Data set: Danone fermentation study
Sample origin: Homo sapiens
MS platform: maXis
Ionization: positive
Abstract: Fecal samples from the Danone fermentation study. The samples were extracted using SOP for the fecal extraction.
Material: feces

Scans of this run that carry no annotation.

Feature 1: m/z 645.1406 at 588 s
LARGE (> 50 %): [81.0311 / 117.0914 / 157.1216 / 186.1240 / 247.8285 / 267.1779 / 380.2462 / 389.2547 / 438.2903 / 447.2932 / 467.3138 / 505.3335 / 563.3760 / 621.4216]

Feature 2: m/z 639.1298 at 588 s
LARGE (> 50 %): [81.0306 / 117.0922 / 175.1325 / 186.1234 / 247.8290 / 267.1786 / 305.8730 / 313.2018 / 389.2507 / 409.2640 / 438.2888 / 447.2953 / 467.3094 / 505.3362]

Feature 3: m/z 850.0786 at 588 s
LARGE (> 50 %): [847.1060 / 850.0815]
MEDIUM (10–50 %): [157.1231 / 235.1628 / 826.5776 / 846.5981 / 847.6072 / 848.1042]
SMALL (≤ 10 %): [87.0435 / 641.9380 / 679.5326 / 807.9974 / 808.3056 / 827.0723]

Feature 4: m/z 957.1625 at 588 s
LARGE (> 50 %): [505.3323 / 563.3785 / 621.4190 / 679.4633 / 737.5041 / 795.5450 / 853.5864]
MEDIUM (10–50 %): [117.0906 / 175.1326 / 447.2935 / 680.4581 / 738.5125 / 911.6257 / 957.1613]

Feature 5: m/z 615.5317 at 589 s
LARGE (> 50 %): [615.5333]
MEDIUM (10–50 %): [613.4786]
SMALL (≤ 10 %): [87.0424 / 225.9534 / 301.1797 / 331.1875 / 333.1836 / 333.2059 / 333.2711 / 596.4195 / 612.4072 / 613.3588 / 613.4120 / 613.9329]

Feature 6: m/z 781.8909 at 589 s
LARGE (> 50 %): [117.0916 / 737.5037 / 738.5204 / 779.5198]
MEDIUM (10–50 %): [87.0414 / 101.0943 / 296.1855 / 421.9534 / 467.3120 / 525.3506 / 563.3759 / 615.5350 / 621.4218 / 779.5878]

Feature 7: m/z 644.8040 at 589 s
LARGE (> 50 %): [81.0317 / 117.0908 / 175.1346 / 380.2478 / 389.2523 / 438.2907 / 447.2907 / 496.3300 / 505.3352 / 563.3745 / 621.4167]
MEDIUM (10–50 %): [186.1241 / 247.8296 / 409.2687]

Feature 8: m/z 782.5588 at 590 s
LARGE (> 50 %): [782.5597]
MEDIUM (10–50 %): [101.0969 / 117.0906 / 175.1308 / 233.1740 / 267.1786 / 364.2552 / 438.2910 / 641.4408 / 776.5551 / 779.5143 / 779.5706 / 779.6143 / 780.5709]

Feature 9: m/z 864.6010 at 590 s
LARGE (> 50 %): [864.5972]
MEDIUM (10–50 %): [593.2707 / 860.9109 / 861.2501 / 861.5905 / 862.1310 / 862.6183]
SMALL (≤ 10 %): [117.0942 / 264.1831 / 459.2231 / 460.2218 / 533.2434 / 817.5709 / 860.2584]

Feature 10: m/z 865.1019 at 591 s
LARGE (> 50 %): [865.0971]
MEDIUM (10–50 %): [87.0457 / 459.2203 / 460.2194 / 533.2507 / 592.2641 / 593.2781 / 860.9119 / 861.2610 / 862.1175 / 862.6275 / 863.5721]
SMALL (≤ 10 %): [101.0706 / 861.5696]

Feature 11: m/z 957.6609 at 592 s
LARGE (> 50 %): [87.0430 / 957.6721]
MEDIUM (10–50 %): [389.2525 / 447.2937 / 505.3383 / 563.3787 / 621.4241 / 679.4615 / 737.5035 / 795.5413 / 911.6309 / 936.6422 / 937.1445 / 937.6412]

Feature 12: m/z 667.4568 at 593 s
LARGE (> 50 %): [667.4548]
SMALL (≤ 10 %): [117.0949 / 186.1245 / 233.1723 / 273.1880 / 331.2296 / 438.3015 / 648.1188 / 648.7769 / 661.4507 / 665.1442 / 665.4622 / 665.7994 / 665.9528]

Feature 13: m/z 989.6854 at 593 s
LARGE (> 50 %): [989.6877]
MEDIUM (10–50 %): [987.2140 / 987.7147]
SMALL (≤ 10 %): [87.0449 / 99.0793 / 337.1086 / 447.2935 / 679.4763 / 795.5435 / 959.6447 / 960.6664 / 986.2014 / 986.6580 / 986.7092]

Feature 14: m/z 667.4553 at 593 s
LARGE (> 50 %): [667.4566]
SMALL (≤ 10 %): [81.0317 / 87.0441 / 117.0925 / 175.1321 / 215.1503 / 325.2023 / 331.2198 / 365.1362 / 438.2880 / 648.1054 / 664.4764 / 665.4565 / 665.7978]

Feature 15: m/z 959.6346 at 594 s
LARGE (> 50 %): [959.6395]
MEDIUM (10–50 %): [87.0439 / 957.1651 / 957.6606]
SMALL (≤ 10 %): [99.0801 / 447.2892 / 563.3745 / 621.4224 / 679.4589 / 737.5059 / 853.5970 / 936.6328 / 937.1398 / 937.6375]

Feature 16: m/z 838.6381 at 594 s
LARGE (> 50 %): [838.6334]
MEDIUM (10–50 %): [783.5363 / 783.8719 / 784.2024 / 784.5410]
SMALL (≤ 10 %): [234.1752 / 264.1894 / 337.1072 / 746.0193 / 756.4894 / 784.8723 / 836.1316 / 836.5840 / 836.6345]

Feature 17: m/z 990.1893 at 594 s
LARGE (> 50 %): [990.1895]
MEDIUM (10–50 %): [987.2148 / 987.7101 / 988.2094 / 988.6848]
SMALL (≤ 10 %): [117.0911 / 563.3863 / 679.4600 / 737.5007 / 795.5345 / 796.5557 / 853.5838 / 986.1973 / 986.6948]

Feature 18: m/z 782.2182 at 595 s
LARGE (> 50 %): [782.2286]
MEDIUM (10–50 %): [117.0911 / 157.1032 / 380.2433 / 429.2870 / 447.2878 / 505.3382 / 525.3540 / 563.3730 / 679.4608 / 737.4988 / 738.5103 / 776.2156 / 779.5062]

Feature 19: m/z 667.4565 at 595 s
LARGE (> 50 %): [667.4554]
SMALL (≤ 10 %): [117.0919 / 175.1336 / 186.1228 / 215.1462 / 267.1763 / 305.8724 / 325.2165 / 365.1355 / 389.2496 / 447.2919 / 621.4160 / 665.4631 / 665.8015]

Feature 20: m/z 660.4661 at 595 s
LARGE (> 50 %): [657.4440 / 657.7737 / 658.1118]
MEDIUM (10–50 %): [81.0300 / 99.0795 / 186.1257 / 215.1459 / 248.1676 / 389.2510 / 409.2630 / 467.8150 / 621.4324 / 657.5087 / 658.4495]

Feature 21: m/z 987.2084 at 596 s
LARGE (> 50 %): [987.2047]
MEDIUM (10–50 %): [87.0468 / 99.0796 / 175.1353 / 233.1787 / 447.2952 / 505.3326 / 679.4608 / 737.5084 / 738.5105 / 795.5399 / 853.5708 / 984.7357 / 985.2060]

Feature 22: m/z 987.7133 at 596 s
LARGE (> 50 %): [987.7080]
MEDIUM (10–50 %): [117.0901 / 157.1048 / 371.2388 / 505.3357 / 563.3716 / 622.4158 / 679.4633 / 737.5002 / 795.5468 / 853.5838 / 911.6276 / 985.2239 / 986.1920]

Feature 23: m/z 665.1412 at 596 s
LARGE (> 50 %): [99.0806 / 115.0745 / 117.0912 / 175.1337 / 215.1467 / 247.8313 / 313.2002 / 389.2531 / 409.2691 / 467.3078 / 505.3345 / 563.3792 / 621.4172]
MEDIUM (10–50 %): [267.1810]

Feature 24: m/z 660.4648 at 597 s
LARGE (> 50 %): [117.0923 / 657.4366 / 657.7722 / 658.1102]
MEDIUM (10–50 %): [115.0744 / 175.1345 / 186.1243 / 247.8267 / 267.1721 / 305.8710 / 438.2901 / 447.2935 / 621.4186 / 658.4399]

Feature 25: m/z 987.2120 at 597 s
LARGE (> 50 %): [987.2092]
MEDIUM (10–50 %): [87.0433 / 99.0821 / 117.0933 / 175.1323 / 447.2941 / 505.3329 / 563.3761 / 621.4139 / 679.4642 / 737.4885 / 795.5502 / 853.5769 / 984.7298]

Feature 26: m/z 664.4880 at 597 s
LARGE (> 50 %): [117.0906 / 175.1325 / 186.1239 / 247.8282 / 389.2493 / 438.2889 / 505.3310]
MEDIUM (10–50 %): [87.0433 / 244.1680 / 267.1763 / 286.8637 / 306.2053 / 447.2943 / 467.3074]

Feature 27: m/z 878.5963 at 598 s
LARGE (> 50 %): [878.5984]
MEDIUM (10–50 %): [534.2566 / 536.2686 / 593.2773 / 594.2810 / 595.2798 / 596.2792 / 855.5889 / 874.5784 / 875.5752 / 876.1200 / 876.6203]
SMALL (≤ 10 %): [115.0716 / 856.5848]

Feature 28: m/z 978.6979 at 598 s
LARGE (> 50 %): [974.6686 / 975.1652]
MEDIUM (10–50 %): [99.0795 / 117.0913 / 175.1328 / 244.1643 / 273.1838 / 447.2955 / 505.3350 / 621.4174 / 679.4596 / 795.5362 / 975.6711 / 976.1866]

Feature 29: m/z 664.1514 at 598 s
LARGE (> 50 %): [81.0309 / 99.0794 / 117.0916 / 175.1329 / 186.1252 / 215.1449 / 247.8312 / 267.1774 / 389.2508 / 438.2858 / 447.2964 / 505.3356 / 563.3782 / 621.4143]

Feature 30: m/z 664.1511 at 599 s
LARGE (> 50 %): [99.0800 / 117.0918 / 175.1328 / 186.1259 / 247.8313 / 273.1850 / 305.8726 / 389.2509 / 438.2895 / 447.2940 / 467.3080 / 496.3355 / 505.3357 / 621.4196]

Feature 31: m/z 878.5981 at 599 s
LARGE (> 50 %): [878.5954]
MEDIUM (10–50 %): [594.2770 / 595.2875 / 596.2852 / 874.5760 / 876.1247 / 876.6149]
SMALL (≤ 10 %): [534.2630 / 535.2607 / 565.3817 / 593.2647 / 855.5898 / 875.6102 / 875.6699]

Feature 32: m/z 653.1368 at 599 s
LARGE (> 50 %): [337.1059]
MEDIUM (10–50 %): [108.0855 / 338.1103]
SMALL (≤ 10 %): [87.0461 / 117.0904 / 175.1353 / 215.1532 / 273.1875 / 337.0019 / 339.1038 / 369.2425 / 389.2525 / 447.2899 / 649.4405]

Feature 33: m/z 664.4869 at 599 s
LARGE (> 50 %): [81.0311 / 117.0910 / 175.1325 / 215.1437 / 267.1785 / 305.8721 / 389.2526 / 438.2903 / 447.2947 / 467.3079 / 496.3268 / 505.3324 / 563.3746 / 621.4181]

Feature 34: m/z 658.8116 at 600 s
LARGE (> 50 %): [81.0312 / 101.0962 / 117.0920 / 175.1315 / 186.1234 / 247.8307 / 380.2495 / 409.2669 / 438.2884 / 447.2917 / 467.8073 / 496.3300 / 505.3441 / 563.3752]

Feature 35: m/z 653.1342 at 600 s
LARGE (> 50 %): [337.1043]
MEDIUM (10–50 %): [117.0902 / 175.1306 / 338.1065]
SMALL (≤ 10 %): [87.0430 / 108.0860 / 115.0749 / 137.1053 / 186.1272 / 195.8070 / 215.1522 / 369.2433 / 371.2314 / 505.3228]

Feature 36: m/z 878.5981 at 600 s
LARGE (> 50 %): [878.5980]
MEDIUM (10–50 %): [594.2803 / 595.2737 / 874.5861 / 875.5870 / 876.1223]
SMALL (≤ 10 %): [157.1216 / 535.2625 / 563.3790 / 565.4216 / 596.2817 / 855.6000 / 856.0900 / 876.6221]

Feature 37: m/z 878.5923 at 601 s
LARGE (> 50 %): [878.5964]
MEDIUM (10–50 %): [534.2643 / 594.2803 / 595.2888 / 596.2864 / 856.1021 / 874.5798 / 875.5846 / 876.1179 / 876.6318]
SMALL (≤ 10 %): [99.0786 / 115.0739 / 157.1241 / 461.2193]

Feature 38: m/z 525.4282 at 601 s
LARGE (> 50 %): [522.5955 / 523.6064]
MEDIUM (10–50 %): [142.9374 / 190.9015 / 227.1376 / 525.4255]
SMALL (≤ 10 %): [93.0719 / 124.0935 / 177.1117 / 305.1439 / 447.2852 / 506.5539 / 523.3572 / 523.5360]

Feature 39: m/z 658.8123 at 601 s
LARGE (> 50 %): [117.0918 / 175.1334 / 186.1245 / 244.1666 / 247.8325 / 438.2881 / 467.3141]
MEDIUM (10–50 %): [81.0305 / 267.1802 / 380.2439 / 389.2538 / 409.2688 / 447.2925 / 505.3316]

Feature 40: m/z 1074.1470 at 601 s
LARGE (> 50 %): [989.6847 / 990.1957 / 990.6943]
MEDIUM (10–50 %): [988.6588 / 989.1623 / 991.1967]
SMALL (≤ 10 %): [878.5977 / 903.6133 / 989.5985 / 990.0437 / 990.7792 / 991.1131 / 991.7003 / 1051.1624]

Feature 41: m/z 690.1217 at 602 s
LARGE (> 50 %): [667.4604 / 667.7911]
MEDIUM (10–50 %): [389.2473 / 643.4442 / 666.7856 / 668.1282 / 668.4698 / 668.7984 / 686.4545 / 686.5135 / 686.8043 / 687.1289 / 687.4917 / 687.8195]

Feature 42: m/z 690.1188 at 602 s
LARGE (> 50 %): [667.4552 / 667.7973 / 668.1245]
MEDIUM (10–50 %): [643.4316 / 668.4678 / 686.4491 / 686.8009 / 687.1369 / 687.4641 / 687.5329 / 687.8070 / 688.5116]
SMALL (≤ 10 %): [101.0984 / 337.1066]

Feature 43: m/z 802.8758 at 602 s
LARGE (> 50 %): [802.8798]
MEDIUM (10–50 %): [87.0443 / 639.4973 / 640.5212 / 799.5418 / 799.6344 / 800.5509 / 800.8837 / 801.2169]
SMALL (≤ 10 %): [409.2504 / 667.8050 / 707.4596 / 783.5419 / 784.5540]

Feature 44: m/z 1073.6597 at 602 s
LARGE (> 50 %): [989.6844 / 990.1859 / 990.6900]
MEDIUM (10–50 %): [988.6635 / 989.1505 / 991.1866 / 991.6993]
SMALL (≤ 10 %): [131.0662 / 868.2415 / 911.6378 / 987.6050 / 989.3525 / 989.5727 / 1051.5980]

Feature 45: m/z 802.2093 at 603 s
LARGE (> 50 %): [802.2076]
MEDIUM (10–50 %): [87.0447 / 229.1444 / 639.4894 / 783.5532 / 798.9106 / 799.4475 / 800.5627 / 800.6030]
SMALL (≤ 10 %): [200.1237 / 215.1501 / 783.8794 / 795.5473 / 799.6931]

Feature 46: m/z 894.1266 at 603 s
LARGE (> 50 %): [539.2415 / 894.1240]
MEDIUM (10–50 %): [200.1222 / 540.2465 / 615.2542 / 891.1373]
SMALL (≤ 10 %): [87.0443 / 233.1751 / 325.2233 / 538.2346 / 541.2598 / 616.2572 / 891.6617 / 892.1534]

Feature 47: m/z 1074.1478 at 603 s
LARGE (> 50 %): [989.6927 / 990.1869 / 990.6973 / 991.1921]
MEDIUM (10–50 %): [988.6601 / 989.1639 / 991.7013]
SMALL (≤ 10 %): [844.0534 / 989.8763 / 990.0618 / 992.2083 / 1069.6399 / 1069.6919 / 1074.1329]

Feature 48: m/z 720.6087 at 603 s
LARGE (> 50 %): [667.4553 / 667.7883 / 668.1313 / 720.6136]
MEDIUM (10–50 %): [87.0426 / 666.7513 / 667.3596 / 668.1926 / 668.4457 / 668.8005 / 717.4926]
SMALL (≤ 10 %): [310.1391 / 529.2272 / 668.0179]

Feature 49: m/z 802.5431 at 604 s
LARGE (> 50 %): [802.5393]
MEDIUM (10–50 %): [117.0933 / 800.5499 / 800.8896]
SMALL (≤ 10 %): [87.0431 / 229.1437 / 287.1880 / 667.4411 / 784.2059 / 799.5324 / 799.5941 / 800.0266 / 800.2485 / 801.0391]

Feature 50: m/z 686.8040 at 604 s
LARGE (> 50 %): [667.4596 / 667.7908 / 686.8038]
MEDIUM (10–50 %): [272.1739 / 385.2389 / 668.1253 / 683.4332 / 683.5278 / 684.4916 / 684.8252 / 685.1619]
SMALL (≤ 10 %): [87.0389 / 177.1274 / 438.8093]

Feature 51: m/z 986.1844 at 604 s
LARGE (> 50 %): [621.4202 / 679.4632 / 737.5015 / 795.5461 / 986.1843]
MEDIUM (10–50 %): [87.0432 / 447.2934 / 505.3402 / 563.3771 / 738.5022 / 853.5792 / 854.6014 / 911.6293 / 965.6657]

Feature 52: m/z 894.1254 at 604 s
LARGE (> 50 %): [539.2435 / 894.1224]
MEDIUM (10–50 %): [540.2487 / 541.2527 / 615.2548 / 841.9150 / 891.1810 / 891.6370 / 892.1519]
SMALL (≤ 10 %): [337.1004 / 616.2582 / 727.4789 / 890.6107 / 890.7308]

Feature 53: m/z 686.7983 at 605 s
LARGE (> 50 %): [686.8012]
MEDIUM (10–50 %): [563.3706 / 619.3759 / 667.4611 / 667.7908 / 668.1217 / 683.4455 / 683.5507 / 684.4689 / 684.5386 / 684.7979 / 685.1463]
SMALL (≤ 10 %): [401.2500 / 666.7922]

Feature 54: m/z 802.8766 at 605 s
LARGE (> 50 %): [800.8839 / 802.8857]
MEDIUM (10–50 %): [87.0432 / 175.1303 / 203.1283 / 229.1386 / 305.8698 / 639.4908 / 783.5353 / 787.2029 / 799.5205 / 799.8997 / 800.5668 / 801.2133]

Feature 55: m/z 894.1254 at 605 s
LARGE (> 50 %): [539.2438 / 894.1242]
MEDIUM (10–50 %): [87.0441 / 540.2393 / 611.3953 / 615.2579 / 891.1424 / 891.6334 / 891.6833 / 892.1821]
SMALL (≤ 10 %): [273.1979 / 311.2032 / 541.2568 / 616.2528]

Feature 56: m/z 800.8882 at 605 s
LARGE (> 50 %): [800.8867]
MEDIUM (10–50 %): [81.0345 / 117.0913 / 200.1174 / 371.2402 / 409.2642 / 432.0384 / 495.3306 / 554.3760 / 744.1609 / 797.5405 / 797.5954 / 798.6237 / 799.2175]

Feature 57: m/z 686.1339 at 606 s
LARGE (> 50 %): [686.1358]
MEDIUM (10–50 %): [81.0314 / 438.2916 / 467.3133 / 505.3261 / 621.4174 / 667.4599 / 667.7895 / 668.1279 / 683.5134 / 684.4926]
SMALL (≤ 10 %): [117.0914 / 229.1409 / 683.4570]

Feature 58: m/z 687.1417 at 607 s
LARGE (> 50 %): [687.1360]
MEDIUM (10–50 %): [273.1867 / 667.4543 / 667.7829 / 668.1302 / 685.4318]
SMALL (≤ 10 %): [175.1306 / 389.2491 / 447.2917 / 525.3519 / 678.7964 / 683.5300 / 684.4509 / 684.4892]

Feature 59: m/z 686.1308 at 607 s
LARGE (> 50 %): [686.1378]
MEDIUM (10–50 %): [115.0756 / 117.0894 / 175.1342 / 331.2069 / 503.3283 / 667.4511 / 667.7908 / 668.4639 / 683.5222 / 684.5502]
SMALL (≤ 10 %): [99.0814 / 185.1181 / 621.4167]

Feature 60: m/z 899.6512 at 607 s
LARGE (> 50 %): [899.6499]
SMALL (≤ 10 %): [216.9264 / 218.0563 / 287.1938 / 540.2803 / 821.0620 / 895.5848 / 895.6439 / 895.6980 / 896.6586 / 897.3827 / 897.6632 / 897.7325 / 898.1448]

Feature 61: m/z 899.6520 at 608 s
LARGE (> 50 %): [899.6534]
SMALL (≤ 10 %): [87.0468 / 157.1228 / 540.2474 / 895.5854 / 895.6348 / 895.6946 / 895.8614 / 896.1161 / 896.5805 / 896.6683 / 897.6098 / 897.6832 / 897.9664]

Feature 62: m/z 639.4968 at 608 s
LARGE (> 50 %): [325.1988 / 337.1029 / 639.4967]
MEDIUM (10–50 %): [87.0432 / 299.1628 / 326.2051 / 357.2385 / 394.7370 / 635.9539 / 636.5697 / 637.3820 / 637.4292]
SMALL (≤ 10 %): [134.9530 / 443.2664]

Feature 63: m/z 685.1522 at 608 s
LARGE (> 50 %): [99.0793 / 117.0893 / 186.1200 / 247.8334 / 272.1848 / 343.9004 / 371.2412 / 389.2626 / 445.2726 / 467.8168 / 505.3226 / 680.1442 / 685.1533]
MEDIUM (10–50 %): [81.0308]

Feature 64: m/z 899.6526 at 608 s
LARGE (> 50 %): [899.6509]
SMALL (≤ 10 %): [87.0435 / 157.1209 / 175.1326 / 197.0856 / 525.3747 / 537.4142 / 878.5763 / 878.6398 / 895.5684 / 895.6197 / 895.6833 / 897.6797 / 897.7314]

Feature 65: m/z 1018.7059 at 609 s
LARGE (> 50 %): [1018.7117]
MEDIUM (10–50 %): [1016.2288 / 1016.7332]
SMALL (≤ 10 %): [87.0455 / 115.0780 / 117.0904 / 264.1937 / 622.4268 / 795.5422 / 940.6061 / 989.6941 / 990.6848 / 1015.2148 / 1015.7263]

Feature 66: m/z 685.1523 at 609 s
LARGE (> 50 %): [87.0462 / 117.0898 / 157.1184 / 525.3597 / 679.4566 / 683.4542 / 683.5082]
MEDIUM (10–50 %): [101.0992 / 118.0939 / 186.1239 / 338.1090 / 389.2512 / 447.2979 / 681.5563]

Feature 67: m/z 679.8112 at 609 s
LARGE (> 50 %): [337.1054 / 365.1382]
MEDIUM (10–50 %): [338.1060 / 366.1393 / 676.7889 / 677.1243 / 677.4144]
SMALL (≤ 10 %): [87.0439 / 247.1573 / 247.8308 / 367.1461 / 467.3032 / 631.4055 / 677.7980]

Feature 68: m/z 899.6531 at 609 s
LARGE (> 50 %): [899.6523]
SMALL (≤ 10 %): [81.0688 / 157.1212 / 197.0834 / 257.0800 / 258.1659 / 264.1866 / 272.1060 / 337.0977 / 540.2225 / 895.6248 / 896.6626 / 896.7253 / 897.6613]

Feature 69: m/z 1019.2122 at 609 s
LARGE (> 50 %): [1019.2108]
MEDIUM (10–50 %): [1016.2332 / 1017.6976]
SMALL (≤ 10 %): [87.0447 / 99.0798 / 117.0891 / 621.4229 / 679.4656 / 795.5464 / 1015.2254 / 1015.7211 / 1016.7397 / 1017.2350 / 1017.5672]

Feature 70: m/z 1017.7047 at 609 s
LARGE (> 50 %): [1017.6925]
MEDIUM (10–50 %): [87.0431 / 1015.2207 / 1015.7201]
SMALL (≤ 10 %): [101.0726 / 175.1167 / 233.1734 / 737.5144 / 795.5454 / 796.5444 / 853.5839 / 989.6896 / 995.1685 / 1016.1468]

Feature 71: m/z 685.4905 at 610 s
LARGE (> 50 %): [99.0807 / 157.0975 / 244.1640 / 247.1564 / 286.8597 / 389.2578 / 438.2974 / 447.2961 / 466.3009 / 505.3432 / 563.3785 / 679.4658 / 683.5468 / 683.9360]

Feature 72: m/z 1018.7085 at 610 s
LARGE (> 50 %): [1018.7058]
MEDIUM (10–50 %): [1016.2298 / 1016.7338]
SMALL (≤ 10 %): [87.0454 / 115.0746 / 505.3401 / 563.3801 / 621.4246 / 679.4518 / 853.5783 / 969.6809 / 995.1760 / 1015.2232 / 1015.7142]

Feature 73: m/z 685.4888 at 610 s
LARGE (> 50 %): [87.0456 / 117.0919 / 186.1240 / 215.1445 / 247.8293 / 447.2931 / 685.4937]
MEDIUM (10–50 %): [81.0297 / 157.1219 / 291.2281 / 505.3274 / 563.3702 / 619.4103 / 683.5388]

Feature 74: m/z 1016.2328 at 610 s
LARGE (> 50 %): [1016.2300]
MEDIUM (10–50 %): [87.0440 / 117.0906 / 186.1248 / 447.2947 / 561.3752 / 621.4111 / 679.4605 / 853.5917 / 911.6260 / 994.6813 / 995.1847 / 995.6920 / 1014.2538]

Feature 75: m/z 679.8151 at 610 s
LARGE (> 50 %): [365.1371]
MEDIUM (10–50 %): [117.0901 / 247.8289 / 337.1057 / 338.1079 / 366.1393 / 438.2863 / 677.1234 / 677.4114]
SMALL (≤ 10 %): [175.1333 / 244.1728 / 305.8717 / 676.7888 / 677.7792]

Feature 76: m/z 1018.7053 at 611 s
LARGE (> 50 %): [1018.7057]
MEDIUM (10–50 %): [1016.2246 / 1016.7288]
SMALL (≤ 10 %): [87.0436 / 233.1739 / 505.3360 / 737.4990 / 795.5398 / 853.5836 / 994.6768 / 995.1753 / 1015.2090 / 1015.7170 / 1017.0229]

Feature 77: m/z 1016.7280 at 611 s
LARGE (> 50 %): [1015.2101 / 1016.7305]
MEDIUM (10–50 %): [87.0440 / 157.1033 / 447.2921 / 563.3760 / 679.4621 / 737.4990 / 795.5479 / 911.6364 / 994.6730 / 995.1780 / 1013.2512 / 1014.2570]

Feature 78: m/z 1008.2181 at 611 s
LARGE (> 50 %): [117.0892 / 175.1330 / 1003.6857 / 1004.1744 / 1004.6891]
MEDIUM (10–50 %): [87.0426 / 101.0973 / 215.1468 / 233.1789 / 331.2298 / 737.4968 / 795.5435 / 1005.1996 / 1005.6863]

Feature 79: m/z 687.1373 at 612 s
LARGE (> 50 %): [687.1374]
SMALL (≤ 10 %): [81.0305 / 117.0902 / 175.1326 / 247.8297 / 267.1794 / 305.8696 / 325.2211 / 389.2524 / 621.4158 / 679.4681 / 685.1481 / 685.4346 / 685.4901]

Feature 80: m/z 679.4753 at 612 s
LARGE (> 50 %): [337.1034 / 365.1358]
MEDIUM (10–50 %): [81.0305 / 117.0926 / 175.1339 / 286.8616 / 338.1074 / 366.1396 / 447.2953 / 505.3358 / 676.7823 / 677.1213 / 677.4107]
SMALL (≤ 10 %): [99.0814]

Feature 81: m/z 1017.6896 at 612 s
LARGE (> 50 %): [1017.6884]
MEDIUM (10–50 %): [117.0900 / 737.5029 / 1015.2043 / 1015.7062]
SMALL (≤ 10 %): [87.0445 / 389.2519 / 505.3339 / 563.3793 / 621.4161 / 679.4573 / 911.6236 / 995.1920 / 1013.7416]

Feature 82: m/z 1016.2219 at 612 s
LARGE (> 50 %): [1016.2254]
MEDIUM (10–50 %): [87.0432 / 117.0942 / 175.1347 / 563.3806 / 621.4153 / 679.4589 / 737.5096 / 853.5812 / 854.5830 / 994.6677 / 995.1727 / 995.6878 / 1013.7490]

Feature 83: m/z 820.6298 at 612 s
LARGE (> 50 %): [820.6252]
MEDIUM (10–50 %): [816.5718 / 818.5888]
SMALL (≤ 10 %): [267.8533 / 338.1097 / 535.3439 / 686.8001 / 715.9073 / 787.5400 / 802.6199 / 803.5627 / 817.6680 / 817.7379 / 819.0838]

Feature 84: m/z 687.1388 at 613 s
LARGE (> 50 %): [687.1388]
SMALL (≤ 10 %): [87.0444 / 99.0795 / 117.0904 / 175.1344 / 305.8717 / 447.2943 / 467.3101 / 505.3338 / 679.4659 / 684.4696 / 685.1520 / 685.4350 / 685.4812]

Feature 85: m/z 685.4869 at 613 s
LARGE (> 50 %): [117.0922 / 621.4164 / 679.4628 / 685.4775]
MEDIUM (10–50 %): [99.0798 / 175.1340 / 186.1249 / 247.8316 / 389.2550 / 438.2887 / 447.2953 / 496.3330 / 505.3352 / 563.3766]

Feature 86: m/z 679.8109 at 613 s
LARGE (> 50 %): [365.1375]
MEDIUM (10–50 %): [87.0435 / 117.0897 / 337.1040 / 338.1107 / 389.2539 / 438.2858 / 447.2936 / 496.3364 / 505.3380 / 676.7852 / 677.1212 / 677.4126 / 677.4601]

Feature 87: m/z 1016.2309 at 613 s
LARGE (> 50 %): [1016.2233]
MEDIUM (10–50 %): [87.0431 / 389.2529 / 563.3758 / 621.4167 / 679.4742 / 737.5021 / 738.5096 / 795.5464 / 796.5447 / 911.6201 / 994.6746 / 995.1857 / 995.6837]

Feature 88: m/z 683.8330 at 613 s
LARGE (> 50 %): [87.0432 / 117.0910 / 186.1258 / 366.1408 / 389.2554 / 409.2682 / 438.2901 / 447.2932 / 496.3358 / 505.3330 / 621.4245 / 679.4598]
MEDIUM (10–50 %): [267.1782 / 680.4676]

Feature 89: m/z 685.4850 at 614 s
LARGE (> 50 %): [99.0803 / 117.0904 / 389.2551 / 447.2910 / 467.3078 / 505.3360 / 621.4135 / 679.4577]
MEDIUM (10–50 %): [81.0306 / 87.0437 / 175.1330 / 267.1752 / 305.8723 / 563.3737]

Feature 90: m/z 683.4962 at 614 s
LARGE (> 50 %): [117.0896 / 244.1652 / 267.1773 / 306.2065 / 365.1352 / 438.2900 / 447.2890 / 505.3381 / 621.4193 / 679.4606]
MEDIUM (10–50 %): [186.1243 / 325.2162 / 366.1384 / 389.2523]

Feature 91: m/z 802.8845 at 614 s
LARGE (> 50 %): [802.8863]
MEDIUM (10–50 %): [87.0443 / 799.5435 / 800.5320 / 800.8839 / 801.2247]
SMALL (≤ 10 %): [117.0973 / 175.1285 / 475.2928 / 496.8341 / 612.4101 / 795.5564 / 796.5405 / 799.6216]
